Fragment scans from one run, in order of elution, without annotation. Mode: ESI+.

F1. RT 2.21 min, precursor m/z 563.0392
strong (>30%): 293.014
medium (5-30%): 271.030 294.011 295.009
weak (<5%): 178.134 292.054 311.027 334.040 354.951 363.015 471.290

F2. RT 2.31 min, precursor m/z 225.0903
strong (>30%): 225.090
medium (5-30%): 110.068 129.127 131.053 131.083 141.966 142.966 145.097 149.093 152.066 167.106 176.198 178.077 191.108 201.020 202.038 209.004 209.117

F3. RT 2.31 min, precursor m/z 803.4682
strong (>30%): 495.297 496.296
medium (5-30%): 225.093 466.266 497.302 582.070
weak (<5%): 272.095 294.194 324.149 351.995 367.151 416.152 422.199 455.529 491.679 504.163 606.729 786.732

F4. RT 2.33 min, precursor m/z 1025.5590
strong (>30%): 495.297 496.299
medium (5-30%): 466.273
weak (<5%): 478.281

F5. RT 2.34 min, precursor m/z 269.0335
strong (>30%): 121.065 156.012 200.925 241.040 259.051 269.033
medium (5-30%): 136.007 155.109 169.035 177.019 188.920 200.066 201.054 205.038 224.069 225.088 246.066 251.139

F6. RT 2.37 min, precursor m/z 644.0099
strong (>30%): 644.011
medium (5-30%): 209.104 212.008 257.131 373.004 397.010 404.014 427.048 439.006 476.530 495.290 515.654 518.100 542.079 547.111 599.156 611.241 640.942

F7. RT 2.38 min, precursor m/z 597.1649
strong (>30%): 253.037 271.050 401.089 431.102
medium (5-30%): 160.989 193.019 205.017 227.060 235.026 238.013 241.036 272.054 273.055 289.058 402.092 419.097 432.111 433.106

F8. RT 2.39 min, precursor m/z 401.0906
strong (>30%): 223.025 271.053 401.092
medium (5-30%): 161.996 191.038 205.023 213.051 235.031 238.015 239.020 241.039 253.035 273.051 288.127 343.079 346.985 399.192 399.311

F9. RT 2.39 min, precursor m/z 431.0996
strong (>30%): 253.039 271.050 431.104
medium (5-30%): 184.005 196.000 197.012 210.018 235.028 238.014 272.055 289.059
weak (<5%): 148.993 160.993 177.994 179.002 227.064 333.988 405.069

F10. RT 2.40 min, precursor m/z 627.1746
strong (>30%): 253.040 271.049 431.100
medium (5-30%): 177.997 235.027 256.027 272.052 289.058 432.105 449.111 450.122 624.033
weak (<5%): 238.019 245.070 433.105

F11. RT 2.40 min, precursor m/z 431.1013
strong (>30%): 271.049 431.102
medium (5-30%): 179.006 197.008 235.027 253.039 254.042 256.024 272.056 289.062 294.059 429.187
weak (<5%): 192.017 196.007 219.132 225.050 227.067 228.001

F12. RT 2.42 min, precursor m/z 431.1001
strong (>30%): 271.050 431.101
medium (5-30%): 191.039 220.005 235.037 253.036 254.042 256.027 289.061 331.215
weak (<5%): 136.075 160.990 163.009 197.012 272.010 272.043 335.096 429.206

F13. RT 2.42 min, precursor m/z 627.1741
strong (>30%): 271.049 431.100 624.036
medium (5-30%): 182.974 239.019 243.939 245.944 253.041 255.041 270.895 272.059 289.061 289.940 374.107 432.107 449.108 623.044 625.045

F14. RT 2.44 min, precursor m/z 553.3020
strong (>30%): 553.307
medium (5-30%): 100.076 146.948 171.147 186.978 213.128 247.042 267.068 344.176 366.130 393.992 406.233 418.902 437.198 450.996 475.886 494.035 546.320

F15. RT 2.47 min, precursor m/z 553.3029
strong (>30%): 553.300
medium (5-30%): 100.075 171.145 172.155 181.015 241.085 267.046 365.150 419.167 420.048 437.205 438.131 441.237 454.239 458.110 478.864 533.246 537.281

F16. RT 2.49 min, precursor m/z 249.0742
strong (>30%): 249.074
medium (5-30%): 113.075 130.137 155.117 175.119 207.133 208.081 209.082 212.176 216.080 225.088 225.996 229.201
weak (<5%): 136.115 157.130 167.958 204.000 227.102

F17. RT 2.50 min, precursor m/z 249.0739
strong (>30%): 249.074
medium (5-30%): 95.087 112.115 119.051 223.071 225.088 229.205 231.036 233.075 237.097
weak (<5%): 129.146 130.139 135.044 164.055 167.077 206.103 212.155 230.131

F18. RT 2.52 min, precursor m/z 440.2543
strong (>30%): 147.044 206.118 294.220 440.257
medium (5-30%): 119.050 207.122 277.192 295.221
weak (<5%): 208.044 223.146 228.970 265.048 274.175 299.140 359.030 369.029 398.677 423.234

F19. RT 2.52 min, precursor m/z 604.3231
strong (>30%): 604.323
medium (5-30%): 150.093 162.097 180.103 205.139 206.119 234.136 277.190 294.226 402.231 425.241 440.770 454.268 520.291 521.285 550.285 586.318 592.913

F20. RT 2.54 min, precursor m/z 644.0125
strong (>30%): 644.015
medium (5-30%): 147.051 207.066 237.032 242.931 268.874 298.081 301.049 372.986 390.833 437.109 440.880 470.874 486.071 492.671 602.014 622.023 641.006

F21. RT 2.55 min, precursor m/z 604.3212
strong (>30%): 604.321
medium (5-30%): 126.087 148.056 150.094 198.115 206.120 234.135 275.180 384.194 384.231 466.046 517.105 520.279 540.807 550.288 551.290 568.295 589.315

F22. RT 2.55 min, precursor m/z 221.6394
strong (>30%): 107.048
medium (5-30%): 119.046 121.066 122.069 134.947 139.100 185.949 202.132 205.061 206.116 207.118 216.971
weak (<5%): 108.049 127.076 136.987 147.048 168.056 208.123

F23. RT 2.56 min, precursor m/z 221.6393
strong (>30%): 107.050 206.119
medium (5-30%): 108.050 121.071 180.065 199.987 207.123 208.128 212.942
weak (<5%): 79.051 105.048 118.884 131.087 136.096 138.916 174.047 188.172 207.053

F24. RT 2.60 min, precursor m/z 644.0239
strong (>30%): 109.033 267.926 272.101 321.983 360.095 412.448 440.156 473.329 473.465 522.796 544.888 602.032 603.001 622.031 629.280 639.958 641.006 641.514

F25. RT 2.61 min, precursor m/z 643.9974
strong (>30%): 146.996 168.069 190.132 199.126 252.963 280.061 299.193 315.934 335.155 348.930 356.368 361.120 380.022 509.048 527.563 602.025 641.009 641.506

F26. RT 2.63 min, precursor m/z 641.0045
strong (>30%): 137.028 206.104 207.113 247.092 249.110 265.044 337.139 467.141 469.043 485.708 487.040 491.713 504.120 527.030 602.019 622.026 639.300 641.012

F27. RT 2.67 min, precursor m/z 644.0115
strong (>30%): 644.010
medium (5-30%): 168.005 168.084 195.950 205.076 217.018 404.060 413.018 477.151 492.929 518.017 518.953 557.095 599.649 602.018 641.005 641.496 642.305

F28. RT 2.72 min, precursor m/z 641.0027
strong (>30%): 206.120 264.021 321.050 345.179 425.384 427.029 438.265 475.090 479.989 516.485 566.476 578.222 593.652 602.037 621.307 622.991 623.321 641.003

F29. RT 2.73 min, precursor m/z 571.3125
strong (>30%): 206.118 571.314
medium (5-30%): 181.046 276.205 294.220 342.218 360.227 405.250 442.279 569.311
weak (<5%): 149.056 179.067 184.093 206.079 207.121 220.133 418.997 443.273

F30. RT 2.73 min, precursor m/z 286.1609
strong (>30%): 107.048
medium (5-30%): 100.076 115.110 124.023 130.052 149.065 184.098 204.122 206.114 207.129 212.133 252.075 254.183 255.147 257.202 263.162 275.200 286.161

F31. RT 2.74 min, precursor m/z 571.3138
strong (>30%): 181.049 206.119 360.231 569.318 571.316
medium (5-30%): 130.052 173.028 183.111 206.091 236.098 294.208 396.847 405.246 438.213 442.267 503.051 508.288 517.205

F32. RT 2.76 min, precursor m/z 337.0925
strong (>30%): 121.093 126.092 157.079 172.977 185.970 187.128 190.966 239.126 240.067 250.262 252.122 263.133 295.707 312.090 317.012 320.226 320.370 331.219

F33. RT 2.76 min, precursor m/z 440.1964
strong (>30%): 147.045 204.104 292.203 438.239
medium (5-30%): 120.050 148.044 201.057 203.117 205.102 218.115 221.125 256.058 274.188 275.177 293.199 296.097 323.093 355.074

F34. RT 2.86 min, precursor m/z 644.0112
strong (>30%): 644.009
medium (5-30%): 265.141 290.123 332.709 364.064 386.915 463.849 471.193 498.967 546.328 578.600 587.308 602.031 602.995 640.933 641.021 642.002 642.348

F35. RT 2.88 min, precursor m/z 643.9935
strong (>30%): 158.925 161.049 177.058 263.948 289.943 358.190 378.048 401.187 414.459 443.121 446.066 455.990 477.478 568.507 577.273 602.034 640.954 641.011

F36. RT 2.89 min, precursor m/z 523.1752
strong (>30%): 177.054 267.172 523.177
medium (5-30%): 117.033 137.057 145.029 151.034 178.056 184.993 219.178 248.127 257.009 293.150 294.159 345.104 385.156 443.222 444.216

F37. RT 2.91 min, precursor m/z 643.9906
strong (>30%): 218.051 402.115 416.008 426.142 526.120 544.623 565.455 605.255 616.132 641.000
medium (5-30%): 385.136 393.953 401.911 420.949 445.045 475.129 563.977 641.732

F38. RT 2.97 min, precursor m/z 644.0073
strong (>30%): 641.002 644.010
medium (5-30%): 189.051 292.970 293.180 337.079 426.124 442.970 444.085 460.545 478.958 509.361 519.616 602.006 603.023 604.048 622.019 623.264

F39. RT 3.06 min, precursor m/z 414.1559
strong (>30%): 297.076
medium (5-30%): 134.060 179.069 182.096 195.083 234.033 275.081 278.110 296.083 298.073 299.079 318.153 331.215 381.056 382.257 391.019 395.720 412.213

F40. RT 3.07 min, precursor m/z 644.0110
strong (>30%): 644.014
medium (5-30%): 114.092 175.045 188.117 305.082 401.696 417.156 452.122 458.082 473.075 506.298 542.015 602.046 640.999 641.342
weak (<5%): 119.018 153.051 164.042

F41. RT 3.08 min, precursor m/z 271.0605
strong (>30%): 271.062
medium (5-30%): 110.105 141.071 153.013 167.109 169.065 177.094 201.946 206.164 215.066 239.018 242.957 244.919 251.168 252.165 256.171 263.093 269.082

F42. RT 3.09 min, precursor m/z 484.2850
strong (>30%): 206.117 318.218 484.281
medium (5-30%): 105.044 151.040 151.075 207.120 217.131 277.195 304.152 318.170 319.223 336.230 337.239 362.116 382.074 482.185 482.267

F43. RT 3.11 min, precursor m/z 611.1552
strong (>30%): 181.049
medium (5-30%): 93.034 136.078 149.067 179.071 181.015 182.056 207.064 298.150 341.089 390.884 440.075 458.159 468.421 540.133
weak (<5%): 322.920 493.474 526.591

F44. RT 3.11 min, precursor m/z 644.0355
strong (>30%): 227.072 492.105 502.058 519.192 571.141 639.768 641.006 641.491
medium (5-30%): 248.105 249.043 300.227 415.202 463.291 465.186 489.600 537.169 603.024 621.047

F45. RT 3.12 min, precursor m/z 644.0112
strong (>30%): 644.012
medium (5-30%): 130.053 137.059 223.901 261.079 338.145 349.321 352.078 375.265 453.048 458.486 465.521 484.084 514.042 568.128 576.524 602.047 641.010

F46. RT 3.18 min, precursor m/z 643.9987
strong (>30%): 182.057 254.999 258.888 335.067 337.208 356.020 398.999 471.754 488.102 492.428 492.976 517.255 519.408 542.972 556.881 560.474 573.195 641.007

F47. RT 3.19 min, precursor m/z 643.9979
strong (>30%): 154.941 165.029 203.149 208.066 274.090 279.076 289.027 295.955 308.123 321.210 329.957 335.136 394.032 456.199 526.608 554.274 582.098 602.031

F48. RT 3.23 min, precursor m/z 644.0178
strong (>30%): 644.010
medium (5-30%): 181.096 248.004 248.122 264.135 291.080 320.189 347.014 490.701 496.253 532.812 533.610 602.021 641.002
weak (<5%): 183.043 213.089 321.089 518.025

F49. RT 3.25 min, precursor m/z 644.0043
strong (>30%): 644.011
medium (5-30%): 115.082 137.068 254.038 360.023 373.793 411.927 416.011 455.238 482.162 527.351 551.446 563.608 570.397 599.972 602.014 618.276 641.000

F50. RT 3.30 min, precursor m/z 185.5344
strong (>30%): 174.026
medium (5-30%): 75.026 76.025 79.015 93.035 104.067 142.063 163.115 163.938 164.988 165.023 166.021 175.080 180.993 181.063 181.123 181.950 183.029

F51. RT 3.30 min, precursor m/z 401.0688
strong (>30%): 255.067 274.040 283.046 329.032
medium (5-30%): 115.959 127.929 181.065 199.076 227.067 256.068 275.274 301.043 311.027 338.967 357.014 357.032 369.120 401.068

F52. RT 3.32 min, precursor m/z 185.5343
strong (>30%): 174.027
medium (5-30%): 99.060 103.062 117.930 139.115 145.105 146.964 149.021 163.113 163.941 165.013 168.022 180.016 181.013 181.125

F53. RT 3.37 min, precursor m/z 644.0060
strong (>30%): 644.010
medium (5-30%): 233.077 271.061 285.123 289.029 294.219 296.354 361.136 396.050 404.161 409.202 457.506 458.205 464.966 542.462 602.037 619.990 637.983

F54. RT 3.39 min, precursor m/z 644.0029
strong (>30%): 644.007
medium (5-30%): 188.985 236.012 285.080 307.113 319.919 325.116 338.203 432.148 481.501 519.130 541.921 545.661 576.879 604.983 619.993 641.498 642.247

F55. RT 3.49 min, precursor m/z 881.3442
strong (>30%): 463.182
medium (5-30%): 153.046 167.073 177.056 225.124 310.088 464.179 465.199 465.230 511.118 515.338 533.278 588.026 622.043 668.597 714.575 779.334 879.391

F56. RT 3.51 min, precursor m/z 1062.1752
strong (>30%): 644.006
medium (5-30%): 223.039 237.116 243.017 361.173 367.158 439.352 511.402 622.032 642.707 645.017 651.491 718.544 802.114 974.937 993.164 1052.835 1060.563

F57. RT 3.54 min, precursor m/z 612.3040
strong (>30%): 612.304
medium (5-30%): 307.094 366.156 466.165 466.669 571.106 594.775
weak (<5%): 108.056 109.100 147.039 181.054 250.942 271.061 322.162 368.030 527.149 594.269 610.084

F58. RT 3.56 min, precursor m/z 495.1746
strong (>30%): 130.065 184.071
medium (5-30%): 104.105 131.069 143.102 160.925 199.064 225.097 240.139 268.942 277.028 303.129 394.963 425.186 470.568 476.185 486.239 492.309

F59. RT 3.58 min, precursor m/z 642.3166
strong (>30%): 642.318
medium (5-30%): 118.996 149.066 181.053 206.121 229.118 269.937 308.062 355.133 394.121 407.108 415.337 432.246 452.180 478.516 623.027
weak (<5%): 506.615 602.038

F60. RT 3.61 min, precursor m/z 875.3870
strong (>30%): 875.386
medium (5-30%): 147.121 255.209 267.151 446.191 446.681 539.173 576.153 582.194 603.902 605.241 620.895 624.022 657.299 661.392 666.745 845.343 871.433

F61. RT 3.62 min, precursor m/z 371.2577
strong (>30%): 86.093 247.933 276.998 335.238 339.000 341.251 349.009 353.248 359.034 360.011
medium (5-30%): 106.961 227.151 243.933 296.869 338.733 340.745 353.389 357.010

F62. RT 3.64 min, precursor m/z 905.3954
strong (>30%): 905.394
medium (5-30%): 597.224
weak (<5%): 393.146 426.079 462.173 489.195 495.272 510.803 560.052 598.236 611.227 639.228 657.373 696.290 767.330 783.938 889.357 902.414

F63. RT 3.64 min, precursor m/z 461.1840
strong (>30%): 461.183
medium (5-30%): 130.051 148.061 185.069 188.148 201.054 211.071 239.112 287.915 373.147 373.652 384.078 393.159 406.274 421.144 425.324 431.188 442.282

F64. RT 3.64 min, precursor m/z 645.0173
strong (>30%): 215.136 291.034 297.119 307.056 329.061 417.667 426.192 455.665 513.999 577.951 621.729 624.279 633.026 641.475 642.329 642.635 643.144 645.012

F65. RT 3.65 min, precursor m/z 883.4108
strong (>30%): 323.091 617.245 883.417
medium (5-30%): 201.051 255.252 291.061 320.992 324.098 346.154 422.157 439.188 440.188 508.084 516.348 589.251 615.228 618.259 669.440

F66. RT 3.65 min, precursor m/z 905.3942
strong (>30%): 905.390
medium (5-30%): 170.064 191.105 289.194 337.664 339.085 343.145 376.156 406.143 482.020 535.816 544.530 592.283 598.229 622.056 672.196 859.478 903.367

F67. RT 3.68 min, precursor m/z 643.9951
strong (>30%): 143.055 163.936 222.089 234.220 280.995 358.097 362.006 378.082 411.185 416.983 431.055 461.444 469.250 514.963 582.013 602.030 641.500 641.994

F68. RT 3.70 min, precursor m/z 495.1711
strong (>30%): 130.063
medium (5-30%): 86.931 131.076 137.039 147.040 155.096 201.039 213.004 215.080 237.051 254.922 263.963 274.133 319.378 324.260 381.202 417.185 442.146

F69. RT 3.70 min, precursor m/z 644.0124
strong (>30%): 644.008
medium (5-30%): 115.037 118.985 136.928 144.127 237.151 244.925 281.086 345.002 361.103 385.011 515.498 521.261 548.168 570.106 604.318 624.413 641.010

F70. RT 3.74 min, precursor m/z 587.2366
strong (>30%): 343.164
medium (5-30%): 201.056 256.058 271.064 291.061 298.115 315.136 323.093 344.169 439.194 463.185 466.235 467.231 587.241
weak (<5%): 337.201 422.176 438.205 464.219

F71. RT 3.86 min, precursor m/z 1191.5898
strong (>30%): 109.030 169.048 187.062 247.082 421.345 439.358 457.362 1191.600
medium (5-30%): 127.040 141.018 227.178 283.083 361.114 379.120 422.351 651.403 853.500 869.406

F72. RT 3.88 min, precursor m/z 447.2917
strong (>30%): 447.296
medium (5-30%): 139.008 147.102 246.951 291.191 303.177 305.127 351.227 361.727 389.062 392.657 400.011 406.276 407.735 420.654 427.827 430.228 432.913

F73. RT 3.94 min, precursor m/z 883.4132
strong (>30%): 267.170 293.151 351.086 883.421
medium (5-30%): 115.090 137.060 236.111 250.139 293.092 294.157 307.087 323.094 325.108 457.138 569.188 617.247 863.297 881.390

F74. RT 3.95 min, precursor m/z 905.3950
strong (>30%): 905.396
medium (5-30%): 129.069 133.048 235.163 267.112 443.003 454.171 467.190 564.607 581.193 634.246 640.218 644.300 650.108 710.323 730.586 804.948 826.345

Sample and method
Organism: Homo sapiens
MS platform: impact
Extract: ethanol-water (9:1)
Clinical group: healthy
Material: feces
Method: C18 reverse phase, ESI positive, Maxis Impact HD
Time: day 0
Data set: Malawi Legume Study
Keywords: Stool, metabolomics
